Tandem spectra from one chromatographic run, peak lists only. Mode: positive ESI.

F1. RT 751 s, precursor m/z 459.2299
457.2483, 21%
329.1643, 19%
325.1680, 17%
295.1562, 18%
269.1414, 28%
267.1270, 29%
255.1254, 75%
253.1110, 19%
237.1149, 37%
209.0833, 29%
197.0829, 61%
195.1025, 18%
193.0878, 19%
183.0674, 31%
181.0883, 46%
179.1081, 15%
179.0702, 17%
165.0551, 24%
138.0683, 21%
137.0609, 30%
125.0236, 17%
123.0446, 100%

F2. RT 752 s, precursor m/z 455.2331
455.2342, 54%
323.1529, 35%
295.1586, 39%
283.1195, 30%
267.1247, 55%
265.1078, 30%
255.1270, 34%
251.1288, 35%
251.0934, 46%
249.1133, 29%
237.1145, 49%
223.1003, 47%
209.0826, 100%
207.1060, 27%
197.0841, 46%
195.1030, 44%
193.0882, 32%
183.0675, 36%
181.0884, 59%
165.0550, 28%
137.0603, 37%
123.0446, 92%

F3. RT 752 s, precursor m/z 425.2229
425.2234, 38%
423.2413, 58%
365.1974, 24%
295.1582, 58%
293.1430, 25%
277.1467, 32%
237.1147, 100%
235.1345, 67%
223.0997, 46%
221.1192, 28%
209.0812, 57%
205.0875, 25%
195.1051, 47%
193.0873, 40%
183.0663, 39%
181.0873, 50%
179.1083, 27%
179.0723, 46%
163.0767, 26%
137.0609, 41%
123.0446, 88%
121.0645, 24%

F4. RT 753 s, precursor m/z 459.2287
457.3524, 25%
329.1641, 35%
325.1649, 21%
269.1389, 56%
255.1263, 86%
253.1448, 21%
251.1288, 20%
237.1139, 30%
235.1346, 19%
223.0992, 25%
211.0995, 22%
209.0838, 22%
197.0826, 59%
195.1046, 27%
193.0874, 18%
183.0672, 25%
181.0870, 68%
179.0699, 27%
165.0542, 39%
138.0665, 29%
137.0600, 54%
123.0441, 100%

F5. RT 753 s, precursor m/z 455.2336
455.2298, 27%
453.2567, 20%
453.2191, 24%
325.1673, 23%
323.1543, 25%
267.1260, 32%
255.1242, 24%
251.1291, 20%
237.1146, 34%
235.1349, 21%
223.0989, 35%
209.0823, 100%
207.1022, 22%
197.0810, 32%
195.1033, 24%
193.0874, 27%
183.0665, 22%
181.0860, 36%
179.1083, 24%
163.0772, 21%
137.0608, 35%
123.0444, 68%

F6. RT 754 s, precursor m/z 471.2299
469.2520, 29%
325.1690, 19%
281.1439, 39%
267.1252, 52%
255.1243, 36%
253.1447, 18%
251.1317, 28%
237.1127, 28%
223.0995, 51%
221.1180, 22%
209.0832, 100%
207.1044, 24%
197.0813, 36%
195.1041, 23%
193.0860, 33%
181.0880, 53%
179.1069, 25%
179.0709, 32%
163.0767, 18%
137.0597, 36%
123.0450, 60%
121.0649, 24%

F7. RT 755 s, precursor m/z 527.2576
525.3050, 26%
295.1584, 30%
283.1216, 21%
281.1470, 25%
279.1237, 22%
267.1242, 33%
265.1098, 25%
255.1252, 24%
251.1306, 28%
251.0934, 22%
237.1142, 37%
235.1345, 29%
223.0995, 48%
209.0826, 64%
197.0824, 24%
195.1023, 37%
193.0879, 31%
181.0871, 52%
179.1087, 29%
163.0758, 21%
137.0610, 45%
123.0443, 100%

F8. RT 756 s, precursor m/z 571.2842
569.3071, 35%
329.1638, 73%
325.1694, 28%
323.1490, 24%
313.1680, 56%
311.1514, 28%
309.1754, 28%
295.1580, 32%
267.1265, 28%
255.1267, 49%
253.1103, 24%
251.1322, 31%
237.1137, 52%
223.0998, 39%
209.0822, 62%
197.0830, 43%
195.1037, 39%
193.0874, 28%
183.0643, 27%
181.0880, 60%
137.0607, 47%
123.0446, 100%

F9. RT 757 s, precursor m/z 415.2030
415.2043, 27%
413.2160, 18%
329.1650, 10%
283.1232, 11%
267.1232, 22%
255.1257, 43%
251.0921, 9%
235.1003, 10%
225.1141, 12%
223.0996, 26%
209.0836, 100%
207.1019, 11%
197.0821, 27%
193.0857, 10%
183.0651, 15%
181.0883, 24%
179.0703, 13%
165.0572, 14%
137.0603, 15%
125.0232, 11%
123.0820, 18%
123.0443, 48%

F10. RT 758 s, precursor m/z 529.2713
529.2753, 39%
527.2897, 29%
527.2535, 31%
329.1619, 32%
323.1544, 35%
311.1585, 31%
295.1584, 40%
283.1222, 44%
281.1390, 28%
267.1242, 56%
255.1250, 56%
251.0961, 27%
237.1144, 51%
223.0983, 34%
211.0998, 45%
209.0826, 96%
207.1019, 34%
197.0825, 84%
195.1023, 52%
181.0868, 90%
137.0606, 55%
123.0442, 100%

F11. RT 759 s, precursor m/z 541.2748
539.3317, 26%
539.2932, 36%
297.1357, 27%
295.1580, 47%
293.1421, 28%
283.1198, 24%
277.1469, 24%
267.1257, 24%
255.1265, 26%
251.1314, 53%
237.1157, 35%
235.1344, 39%
223.0979, 42%
221.1198, 28%
209.0819, 59%
197.0826, 44%
195.1030, 50%
193.0864, 35%
181.0859, 57%
179.0709, 24%
137.0600, 35%
123.0442, 100%

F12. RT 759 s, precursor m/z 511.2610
511.2619, 47%
509.2524, 36%
325.1675, 30%
295.1562, 35%
267.1256, 82%
265.1100, 38%
253.1091, 25%
251.1302, 41%
251.0959, 30%
237.1149, 41%
235.1373, 42%
223.0997, 50%
221.1181, 28%
209.0842, 100%
197.0827, 25%
195.1024, 53%
193.0872, 35%
181.0877, 43%
179.0730, 25%
177.0934, 39%
137.0594, 38%
123.0441, 97%

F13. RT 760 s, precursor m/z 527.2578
525.2720, 23%
297.1368, 18%
295.1559, 32%
283.1192, 25%
267.1259, 42%
265.1089, 26%
255.1266, 24%
251.1309, 29%
251.0934, 21%
237.1126, 37%
235.1352, 26%
223.0999, 43%
211.0972, 20%
209.0828, 75%
197.0812, 19%
195.1050, 25%
193.0874, 28%
181.0872, 59%
179.1065, 22%
177.0917, 25%
137.0607, 47%
123.0443, 100%

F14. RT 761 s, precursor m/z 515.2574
513.2778, 27%
385.1934, 21%
283.1224, 31%
267.1250, 47%
255.1257, 84%
253.1094, 28%
251.1324, 33%
237.1162, 31%
235.1344, 23%
223.0980, 27%
221.1188, 22%
211.0970, 28%
209.0839, 64%
197.0827, 54%
195.1030, 50%
193.0876, 36%
181.0867, 66%
179.0716, 25%
177.0928, 23%
137.0602, 44%
123.0444, 100%
121.0643, 25%

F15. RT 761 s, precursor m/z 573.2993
573.3064, 29%
571.2856, 37%
329.1630, 88%
313.1682, 42%
311.1539, 25%
283.1209, 24%
267.1271, 34%
255.1259, 69%
253.1459, 26%
253.1100, 29%
239.1302, 25%
237.1162, 38%
223.0983, 23%
209.0825, 28%
197.0825, 77%
195.1015, 36%
193.0877, 23%
183.0660, 25%
181.0861, 71%
177.0906, 21%
137.0594, 55%
123.0443, 100%

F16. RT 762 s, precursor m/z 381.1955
381.1945, 45%
379.2169, 40%
379.1801, 42%
323.1537, 27%
321.1761, 21%
321.1379, 22%
267.1243, 19%
251.0929, 22%
249.1157, 20%
237.1129, 29%
235.1377, 23%
223.0997, 45%
209.0824, 100%
195.1049, 28%
193.0887, 20%
191.0721, 24%
181.0878, 22%
179.1063, 35%
179.0733, 32%
137.0607, 33%
123.0441, 45%
121.0648, 45%

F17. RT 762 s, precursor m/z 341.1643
341.1623, 47%
339.1471, 26%
311.1193, 10%
265.1117, 10%
255.1276, 23%
249.1141, 8%
223.1327, 9%
223.0960, 8%
211.0978, 13%
210.0852, 9%
209.0832, 100%
207.1027, 15%
193.0869, 11%
183.0663, 63%
181.0880, 18%
165.0552, 20%
149.0611, 10%
138.0667, 13%
137.0976, 9%
123.0818, 9%
123.0444, 32%
121.0662, 15%

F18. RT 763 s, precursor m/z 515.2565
515.2538, 19%
513.2720, 27%
325.1683, 25%
311.1518, 25%
269.1400, 23%
267.1257, 32%
255.1251, 47%
253.1451, 19%
253.1087, 21%
251.1318, 18%
239.1299, 19%
239.0930, 23%
237.1148, 41%
223.0983, 21%
209.0833, 49%
197.0827, 60%
195.1035, 44%
193.0883, 24%
183.0658, 32%
181.0867, 68%
137.0603, 64%
123.0442, 100%

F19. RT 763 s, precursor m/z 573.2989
573.2985, 35%
571.3085, 29%
329.1634, 100%
313.1724, 34%
311.1562, 28%
267.1245, 31%
255.1260, 75%
253.1466, 30%
253.1074, 28%
251.1279, 27%
239.1313, 25%
237.1138, 53%
235.1367, 26%
209.0816, 52%
197.0829, 77%
195.1038, 50%
193.0880, 27%
183.0673, 34%
181.0881, 80%
179.0719, 26%
137.0603, 45%
123.0441, 98%

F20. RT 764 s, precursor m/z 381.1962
381.1976, 71%
379.1813, 29%
323.1553, 21%
321.1371, 21%
307.1571, 24%
255.1278, 22%
251.1294, 31%
251.0970, 22%
237.1152, 48%
235.1337, 23%
223.0983, 69%
209.0835, 100%
197.0832, 25%
195.1029, 46%
193.0867, 33%
181.0874, 25%
179.1085, 25%
179.0708, 41%
163.0771, 18%
137.0597, 30%
123.0456, 43%
121.0649, 44%

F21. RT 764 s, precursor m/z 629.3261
629.3295, 27%
627.5447, 22%
369.1947, 23%
341.1621, 29%
329.1642, 100%
325.1658, 33%
323.1525, 31%
313.1681, 31%
311.1543, 29%
295.1591, 30%
271.1200, 22%
267.1275, 26%
255.1248, 56%
237.1154, 34%
223.0983, 25%
209.0831, 43%
197.0837, 39%
195.1043, 31%
193.0867, 33%
181.0876, 50%
137.0598, 44%
123.0448, 49%

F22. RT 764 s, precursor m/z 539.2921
539.2979, 64%
537.2874, 28%
311.1534, 39%
295.1584, 69%
295.1195, 28%
293.1778, 27%
293.1440, 37%
283.1210, 33%
279.1253, 34%
267.1245, 40%
251.1306, 38%
237.1153, 86%
235.1346, 46%
223.1008, 46%
209.0812, 50%
195.1044, 34%
193.0862, 48%
181.0869, 57%
179.0716, 35%
177.0919, 41%
163.0760, 30%
123.0438, 100%

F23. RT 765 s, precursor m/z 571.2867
569.3024, 38%
329.1645, 78%
325.1678, 27%
313.1693, 26%
311.1535, 38%
297.1393, 27%
295.1581, 35%
283.1203, 24%
267.1271, 32%
255.1252, 41%
253.1100, 27%
237.1154, 34%
223.0976, 38%
211.0992, 30%
209.0839, 41%
197.0821, 44%
195.1040, 62%
193.0868, 25%
181.0882, 67%
179.0711, 30%
137.0598, 45%
123.0445, 100%

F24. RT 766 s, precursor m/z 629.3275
343.1789, 23%
341.1635, 28%
329.1640, 100%
325.1718, 25%
323.1531, 35%
313.1700, 39%
311.1545, 32%
295.1573, 38%
267.1266, 22%
255.1261, 58%
251.1324, 22%
237.1151, 42%
235.1341, 23%
223.0992, 27%
209.0823, 53%
197.0816, 42%
195.1035, 44%
193.0893, 23%
183.0665, 35%
181.0881, 53%
137.0604, 51%
123.0439, 67%

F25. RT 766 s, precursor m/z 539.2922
539.2896, 48%
537.2775, 38%
295.1594, 65%
295.1201, 36%
293.1803, 31%
293.1436, 40%
279.1282, 30%
277.1482, 30%
255.1266, 30%
251.1315, 39%
237.1149, 59%
235.1360, 43%
223.0999, 46%
221.1209, 39%
209.0818, 38%
197.0829, 52%
195.1032, 54%
193.0871, 35%
181.0874, 78%
179.0706, 35%
123.0451, 100%
121.0656, 29%

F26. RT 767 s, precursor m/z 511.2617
511.2603, 32%
509.2792, 42%
323.1512, 37%
283.1232, 31%
267.1255, 54%
265.1457, 30%
265.1130, 30%
255.1242, 34%
251.1305, 46%
251.0959, 30%
237.1151, 74%
223.0998, 57%
221.1183, 34%
211.0980, 32%
209.0833, 91%
207.1047, 31%
197.0811, 44%
195.1031, 36%
193.0876, 51%
181.0891, 61%
137.0598, 63%
123.0448, 100%

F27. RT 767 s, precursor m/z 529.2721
529.2722, 29%
527.2858, 23%
527.2597, 18%
339.1823, 19%
329.1648, 24%
295.1603, 21%
283.1202, 29%
281.1408, 19%
267.1260, 37%
255.1252, 52%
237.1157, 34%
223.0970, 33%
209.0822, 75%
207.1038, 17%
197.0820, 48%
195.1048, 29%
193.0861, 28%
183.0663, 20%
181.0884, 54%
179.1084, 19%
137.0605, 34%
123.0443, 100%

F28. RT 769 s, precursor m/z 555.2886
553.3065, 46%
552.6495, 87%
551.6439, 37%
311.1515, 30%
309.1732, 34%
295.1589, 62%
295.1204, 45%
277.1476, 31%
267.1259, 43%
255.1249, 55%
253.1100, 50%
237.1156, 99%
223.0987, 52%
221.1195, 35%
209.0823, 77%
197.0822, 44%
195.1033, 53%
193.0885, 47%
183.0669, 49%
181.0872, 90%
137.0608, 64%
123.0444, 100%

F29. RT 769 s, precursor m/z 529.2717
529.2729, 35%
527.2983, 22%
329.1663, 34%
325.1698, 32%
295.1582, 28%
283.1198, 26%
281.1410, 27%
267.1257, 54%
265.1121, 33%
255.1251, 51%
237.1156, 51%
223.0993, 44%
221.1178, 31%
209.0831, 74%
197.0837, 62%
195.1039, 38%
193.0882, 30%
183.0683, 28%
181.0867, 77%
137.0603, 47%
123.0440, 100%
121.0655, 23%

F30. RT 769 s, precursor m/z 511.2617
511.2628, 47%
509.2802, 39%
509.2414, 35%
325.1710, 32%
295.1593, 30%
267.1266, 64%
265.1477, 28%
251.1309, 27%
251.0937, 30%
237.1143, 59%
223.0998, 64%
221.1174, 33%
209.0830, 70%
197.0827, 45%
195.1037, 55%
193.0875, 45%
181.0869, 83%
179.0728, 28%
163.0758, 26%
137.0607, 38%
123.0443, 100%
121.0648, 27%

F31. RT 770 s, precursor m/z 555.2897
555.2887, 57%
553.2991, 35%
552.6484, 72%
311.1528, 60%
295.1577, 56%
293.1417, 30%
267.1278, 41%
255.1269, 44%
253.1106, 28%
251.1311, 31%
237.1148, 70%
235.1347, 30%
223.0989, 45%
209.0826, 73%
197.0833, 49%
195.1048, 48%
193.0890, 39%
183.0674, 38%
181.0884, 77%
179.0725, 30%
137.0616, 46%
123.0440, 100%

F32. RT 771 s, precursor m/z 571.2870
569.3090, 34%
329.1644, 100%
325.1656, 34%
313.1688, 45%
311.1547, 50%
295.1581, 32%
293.1396, 31%
267.1257, 36%
255.1257, 57%
253.1483, 36%
237.1142, 60%
235.1360, 39%
223.0987, 39%
209.0838, 67%
197.0839, 45%
195.1038, 82%
193.0883, 40%
183.0664, 32%
181.0863, 74%
179.0737, 32%
137.0601, 64%
123.0447, 92%

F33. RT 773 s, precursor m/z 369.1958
369.1949, 50%
367.2147, 23%
367.1839, 26%
309.1714, 19%
255.1260, 34%
237.1148, 77%
223.0993, 48%
221.1176, 20%
221.0833, 15%
209.0828, 99%
197.0822, 33%
195.1023, 29%
193.0889, 20%
183.0671, 79%
181.0878, 47%
179.1077, 18%
179.0723, 52%
177.0935, 15%
165.0559, 22%
163.0774, 18%
123.0445, 100%
121.0655, 17%

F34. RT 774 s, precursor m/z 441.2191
439.2411, 38%
295.1567, 34%
283.1214, 18%
267.1262, 36%
255.1246, 47%
253.1102, 19%
251.1282, 30%
239.0936, 17%
237.1529, 16%
237.1140, 43%
223.0987, 24%
209.0823, 45%
197.0837, 30%
195.1026, 27%
193.0870, 29%
183.0681, 25%
181.0874, 54%
179.0718, 24%
177.0921, 33%
137.0602, 25%
123.0441, 100%
121.0645, 20%

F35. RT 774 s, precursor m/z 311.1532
311.1514, 52%
309.1747, 50%
309.1364, 53%
255.1227, 18%
253.1434, 23%
253.1066, 16%
251.1310, 35%
251.0937, 10%
239.0967, 9%
237.1152, 15%
235.1362, 8%
221.1196, 12%
207.1058, 12%
195.1031, 22%
183.0656, 36%
181.0875, 100%
179.0712, 19%
165.0559, 8%
123.0825, 13%
123.0436, 74%
121.0649, 20%
95.0499, 8%

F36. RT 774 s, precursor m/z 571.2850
569.3065, 28%
329.1635, 77%
323.1534, 22%
313.1681, 40%
311.1546, 31%
309.1743, 29%
295.1576, 39%
267.1260, 30%
255.1259, 46%
253.1448, 30%
251.1323, 23%
237.1146, 38%
223.0988, 28%
211.0971, 25%
209.0831, 51%
197.0815, 55%
195.1031, 46%
193.0877, 24%
181.0872, 66%
179.0717, 33%
137.0601, 56%
123.0448, 100%

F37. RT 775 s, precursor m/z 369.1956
369.1948, 45%
367.2154, 26%
367.1772, 18%
295.1560, 16%
255.1248, 24%
237.1149, 72%
223.0997, 38%
221.1170, 21%
209.0828, 100%
197.0852, 21%
195.1029, 18%
193.0876, 31%
183.0655, 62%
181.0871, 37%
179.1107, 27%
179.0717, 70%
177.0937, 20%
165.0555, 16%
163.0767, 23%
137.0617, 23%
123.0446, 94%
121.0648, 20%

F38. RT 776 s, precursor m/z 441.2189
439.2405, 39%
295.1569, 37%
267.1249, 37%
255.1242, 71%
253.1443, 25%
251.1310, 39%
237.1162, 84%
235.1356, 37%
223.0993, 39%
209.0826, 84%
197.0853, 39%
195.1032, 50%
193.0877, 37%
183.0666, 35%
181.0872, 75%
179.1087, 27%
179.0707, 32%
177.0922, 29%
163.0770, 26%
137.0608, 40%
123.0446, 100%
121.0644, 37%

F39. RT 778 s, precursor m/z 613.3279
613.3362, 41%
611.3111, 33%
341.1637, 41%
329.1653, 100%
313.1692, 58%
311.1539, 45%
309.1736, 47%
309.1375, 45%
307.1579, 33%
295.1574, 56%
267.1259, 34%
255.1264, 49%
251.1313, 37%
237.1154, 79%
223.0999, 40%
209.0837, 69%
197.0833, 68%
195.1039, 51%
193.0892, 39%
181.0873, 76%
137.0606, 48%
123.0449, 100%

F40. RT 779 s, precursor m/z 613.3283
611.3169, 48%
351.1837, 31%
341.1648, 54%
329.1634, 100%
325.1689, 28%
323.1542, 37%
313.1689, 52%
311.1520, 55%
309.1755, 39%
295.1564, 48%
267.1267, 42%
255.1261, 40%
237.1158, 62%
223.0990, 52%
209.0828, 60%
197.0822, 43%
195.1028, 47%
181.0872, 74%
179.0720, 39%
164.0825, 30%
137.0611, 45%
123.0444, 83%

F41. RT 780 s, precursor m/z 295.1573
295.1555, 29%
293.1783, 18%
293.1415, 36%
238.1149, 8%
237.1146, 99%
235.1337, 14%
235.0985, 10%
233.1191, 6%
223.0975, 12%
221.1191, 9%
207.1043, 10%
195.1031, 32%
191.1111, 7%
181.0869, 10%
180.0760, 11%
179.0705, 100%
177.0902, 6%
165.0550, 6%
163.0771, 11%
123.0830, 7%
123.0438, 31%
111.0839, 7%

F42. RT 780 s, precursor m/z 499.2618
499.2642, 28%
497.2847, 24%
497.2436, 26%
295.1559, 28%
267.1246, 23%
255.1255, 45%
251.1299, 30%
237.1142, 66%
235.1360, 37%
223.0985, 35%
221.1193, 28%
211.0963, 24%
209.0822, 48%
197.0826, 47%
195.1027, 51%
193.0887, 22%
183.0656, 29%
181.0870, 59%
179.0714, 23%
177.0921, 31%
137.0590, 43%
123.0446, 100%

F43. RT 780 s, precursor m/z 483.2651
483.2659, 54%
481.2604, 38%
351.1844, 43%
277.1479, 37%
267.1236, 35%
255.1251, 43%
251.1315, 47%
237.1148, 88%
235.1345, 58%
223.0981, 43%
221.1200, 29%
209.0828, 68%
195.1017, 55%
193.0873, 51%
181.0874, 65%
179.1082, 31%
179.0736, 51%
177.0927, 41%
163.0754, 31%
153.0542, 29%
137.0604, 35%
123.0443, 100%

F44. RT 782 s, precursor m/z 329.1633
329.1634, 48%
327.1844, 24%
327.1486, 12%
256.1274, 10%
255.1255, 100%
239.0992, 8%
237.1125, 8%
225.0795, 9%
223.0963, 13%
198.0835, 7%
197.0830, 38%
184.0681, 10%
183.0660, 83%
181.0866, 24%
165.0538, 20%
138.0660, 11%
137.0601, 37%
125.0238, 13%
123.0829, 11%
123.0442, 64%
121.0637, 15%
80.0263, 9%

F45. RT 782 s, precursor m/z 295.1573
295.1565, 34%
293.1748, 16%
293.1425, 23%
293.1022, 5%
238.1204, 6%
237.1138, 100%
235.1352, 16%
235.0984, 17%
223.0976, 12%
221.1205, 7%
207.1078, 9%
195.1019, 22%
181.0865, 9%
180.0750, 8%
179.1080, 14%
179.0712, 96%
177.0909, 7%
165.0910, 7%
165.0551, 6%
137.1000, 6%
123.0839, 9%
123.0451, 14%

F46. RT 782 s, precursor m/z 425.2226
425.2237, 34%
423.2433, 54%
365.2030, 27%
295.1553, 45%
293.1399, 34%
277.1456, 34%
267.1237, 39%
255.1253, 29%
251.1299, 31%
237.1155, 90%
235.1356, 37%
223.0973, 66%
221.1187, 35%
209.0823, 41%
197.0829, 30%
195.1025, 40%
193.0870, 30%
181.0871, 84%
179.1088, 36%
179.0710, 49%
177.0915, 35%
123.0444, 100%

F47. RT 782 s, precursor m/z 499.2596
499.2611, 41%
369.1943, 32%
309.1719, 34%
295.1587, 56%
267.1245, 45%
255.1261, 82%
253.1096, 40%
251.1314, 53%
237.1152, 93%
235.1353, 62%
223.0986, 63%
209.0824, 84%
197.0813, 50%
195.1034, 90%
193.0864, 50%
181.0870, 94%
179.1085, 33%
179.0720, 40%
163.0762, 32%
137.0593, 51%
123.0450, 100%
121.0647, 33%

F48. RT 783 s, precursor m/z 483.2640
483.2652, 61%
481.2839, 61%
481.2532, 45%
351.1843, 35%
295.1585, 53%
293.1794, 39%
293.1417, 37%
291.1617, 27%
281.1441, 25%
277.1467, 30%
251.1291, 45%
237.1144, 77%
235.1340, 35%
223.0985, 36%
209.0837, 59%
197.0819, 43%
195.1028, 60%
193.0878, 39%
181.0866, 86%
177.0925, 31%
137.0591, 32%
123.0445, 100%

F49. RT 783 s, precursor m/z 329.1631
329.1621, 40%
327.1885, 23%
327.1480, 15%
256.1254, 10%
255.1246, 100%
253.1125, 9%
239.0919, 10%
225.0781, 10%
223.0990, 13%
213.1160, 9%
198.0845, 12%
197.0812, 61%
195.1030, 12%
183.0661, 88%
181.0859, 46%
165.0553, 19%
138.0666, 11%
137.1011, 11%
137.0595, 22%
123.0440, 51%
121.0637, 10%
111.0458, 13%

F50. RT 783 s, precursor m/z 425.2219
425.2227, 65%
423.2400, 43%
365.2008, 22%
351.1838, 22%
295.1562, 56%
293.1399, 31%
267.1261, 32%
255.1245, 27%
251.1305, 32%
237.1146, 70%
235.1343, 39%
223.0977, 41%
221.1175, 26%
209.0820, 55%
195.1031, 54%
193.0873, 39%
183.0637, 32%
181.0867, 46%
179.1094, 23%
177.0923, 24%
137.0606, 27%
123.0440, 100%

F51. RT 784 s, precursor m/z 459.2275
457.2520, 18%
329.1635, 31%
325.1689, 22%
269.1404, 47%
255.1250, 100%
253.1466, 18%
253.1108, 16%
237.1138, 40%
235.1345, 21%
197.0816, 60%
195.1028, 17%
193.0858, 17%
183.0668, 43%
181.0865, 68%
179.0727, 18%
177.0930, 17%
165.0538, 17%
139.0777, 17%
138.0667, 30%
137.0595, 46%
123.0444, 96%
121.0654, 16%

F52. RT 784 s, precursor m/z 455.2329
455.2321, 33%
453.2173, 37%
325.1684, 25%
323.1519, 24%
295.1579, 28%
267.1250, 61%
255.1236, 37%
253.1075, 24%
251.1293, 24%
237.1151, 27%
223.0984, 34%
209.0820, 100%
197.0824, 42%
195.1039, 41%
193.0885, 32%
183.0652, 26%
181.0874, 46%
179.1081, 31%
165.0541, 26%
137.0614, 28%
123.0442, 92%
121.0659, 26%

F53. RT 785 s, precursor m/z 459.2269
457.2519, 23%
329.1633, 30%
325.1668, 27%
311.1523, 15%
269.1404, 38%
267.1252, 16%
255.1238, 100%
253.1451, 22%
253.1098, 19%
213.1109, 20%
209.0807, 20%
197.0822, 58%
195.1023, 35%
183.0641, 39%
181.0859, 45%
179.1060, 22%
165.0547, 30%
164.0818, 15%
137.0593, 30%
123.0833, 23%
123.0439, 88%
121.0655, 15%

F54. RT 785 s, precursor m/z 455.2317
455.2325, 28%
453.2474, 27%
325.1675, 34%
295.1565, 22%
267.1253, 55%
265.1094, 24%
255.1246, 34%
237.1118, 46%
235.1319, 23%
223.0967, 42%
209.0823, 72%
197.0818, 29%
195.1020, 41%
193.0867, 34%
183.0664, 36%
181.0852, 63%
179.1055, 28%
179.0722, 32%
177.0912, 33%
137.0595, 49%
123.0437, 100%
121.0646, 27%

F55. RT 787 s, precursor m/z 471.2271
471.2228, 31%
469.2468, 71%
341.1595, 27%
325.1675, 24%
311.1525, 25%
281.1407, 40%
267.1238, 66%
255.1252, 43%
251.1280, 32%
237.1130, 32%
223.0973, 50%
211.1005, 26%
209.0821, 96%
197.0816, 42%
195.1021, 31%
193.0874, 35%
183.0647, 24%
181.0851, 60%
179.0699, 27%
137.0591, 39%
123.0438, 100%
121.0644, 25%

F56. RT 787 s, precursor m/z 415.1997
415.1994, 33%
413.2240, 31%
413.1861, 25%
283.1146, 23%
269.1405, 17%
267.1284, 18%
265.1096, 16%
255.1243, 63%
223.0982, 27%
213.1125, 22%
211.0965, 27%
209.0804, 100%
197.0816, 42%
195.1028, 27%
193.0860, 22%
183.0666, 35%
181.0867, 28%
179.0690, 18%
165.0529, 16%
155.0682, 17%
137.0582, 27%
123.0436, 94%

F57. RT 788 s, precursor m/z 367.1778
367.1778, 64%
365.1973, 62%
365.1635, 27%
309.1701, 37%
291.1635, 22%
255.1237, 24%
239.0944, 27%
237.1134, 97%
223.0962, 59%
209.0829, 100%
197.0811, 21%
195.1029, 36%
193.0854, 56%
183.0666, 40%
181.0841, 44%
179.1044, 22%
179.0698, 51%
177.0943, 21%
165.0553, 39%
123.0437, 95%
121.0652, 33%
97.0664, 21%

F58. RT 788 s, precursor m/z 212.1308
212.1314, 13%
170.1931, 9%
170.1215, 15%
154.0890, 25%
153.0928, 19%
152.1098, 21%
151.0714, 10%
150.0671, 11%
135.0829, 15%
128.1079, 9%
112.0781, 49%
111.0818, 100%
110.0978, 93%
97.0675, 11%
96.0823, 66%
95.0728, 17%
95.0500, 15%
94.0667, 11%
93.0716, 36%
91.0561, 18%
82.0666, 8%
77.0439, 11%

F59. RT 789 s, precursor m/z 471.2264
471.2284, 26%
469.2462, 37%
325.1692, 23%
283.1200, 21%
281.1414, 43%
267.1245, 49%
265.1100, 26%
255.1244, 39%
251.1305, 27%
237.1149, 37%
223.0980, 59%
211.0961, 21%
209.0815, 100%
197.0809, 31%
195.1021, 21%
193.0869, 38%
181.0863, 62%
179.1064, 29%
179.0699, 24%
165.0551, 22%
137.0601, 30%
123.0431, 89%

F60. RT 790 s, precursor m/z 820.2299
820.2300, 100%
817.7009, 7%
817.4635, 8%
817.2068, 6%
816.9594, 5%
793.2643, 5%
793.0601, 6%
792.8629, 7%
787.7109, 5%
787.4543, 11%
787.2059, 14%
786.9617, 5%
784.2609, 5%
232.1339, 5%
226.9571, 5%
221.1415, 5%
188.1061, 9%
177.1154, 7%
166.0926, 10%
144.0805, 12%
133.0883, 13%
89.0609, 7%

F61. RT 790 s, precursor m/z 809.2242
809.2231, 100%
807.1321, 8%
793.0663, 15%
792.8644, 20%
784.4612, 9%
784.2603, 10%
784.0547, 13%
776.7137, 8%
776.4529, 14%
776.1989, 12%
766.6462, 13%
766.4460, 13%
757.6442, 8%
232.1341, 10%
226.9552, 14%
210.1208, 9%
188.1081, 10%
177.1154, 14%
166.0932, 13%
144.0802, 17%
133.0878, 16%
89.0615, 11%

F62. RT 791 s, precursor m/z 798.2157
798.2156, 100%
796.4606, 13%
796.2604, 10%
784.6589, 10%
784.4565, 19%
784.2560, 15%
784.0608, 19%
783.8630, 18%
775.6600, 10%
775.4517, 13%
775.2560, 11%
765.2033, 17%
758.0389, 10%
757.8541, 12%
757.6426, 10%
740.4423, 10%
226.9559, 16%
188.1064, 14%
166.0935, 21%
144.0787, 16%
133.0884, 14%
89.0621, 11%

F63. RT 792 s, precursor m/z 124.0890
124.0875, 12%
122.0987, 100%
121.0906, 37%
120.0835, 16%
108.0783, 3%
108.0617, 3%
107.0752, 27%
107.0519, 6%
106.0680, 21%
105.0718, 4%
105.0466, 4%
104.0574, 2%
95.0880, 2%
94.0676, 2%
93.0727, 2%
91.0520, 2%
81.0719, 2%
81.0372, 2%
80.0521, 4%
79.0566, 18%
77.0400, 6%

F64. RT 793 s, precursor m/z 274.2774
274.2775, 100%
272.2607, 5%
257.2691, 7%
256.2659, 28%
254.2530, 7%
236.8820, 6%
230.2519, 7%
226.9001, 5%
208.8858, 11%
191.0038, 5%
190.8746, 9%
174.9945, 5%
172.9931, 8%
158.9960, 6%
131.0036, 5%
123.0819, 4%
119.0870, 4%
116.9731, 9%
106.0872, 9%
102.0922, 8%
100.0778, 5%
88.0763, 6%

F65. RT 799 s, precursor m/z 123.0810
121.0912, 7%
120.0823, 6%
117.9592, 10%
109.9439, 33%
108.0567, 5%
106.0672, 5%
100.9414, 9%
99.9488, 100%
97.9528, 11%
90.9487, 32%
88.9519, 7%
81.9381, 29%
73.9553, 5%
72.9380, 73%
71.9296, 11%

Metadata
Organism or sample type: Homo sapiens
Instrument: maXis
Material: feces (swab extract)
Method: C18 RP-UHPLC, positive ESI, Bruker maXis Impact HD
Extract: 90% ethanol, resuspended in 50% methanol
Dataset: feeding study
MassIVE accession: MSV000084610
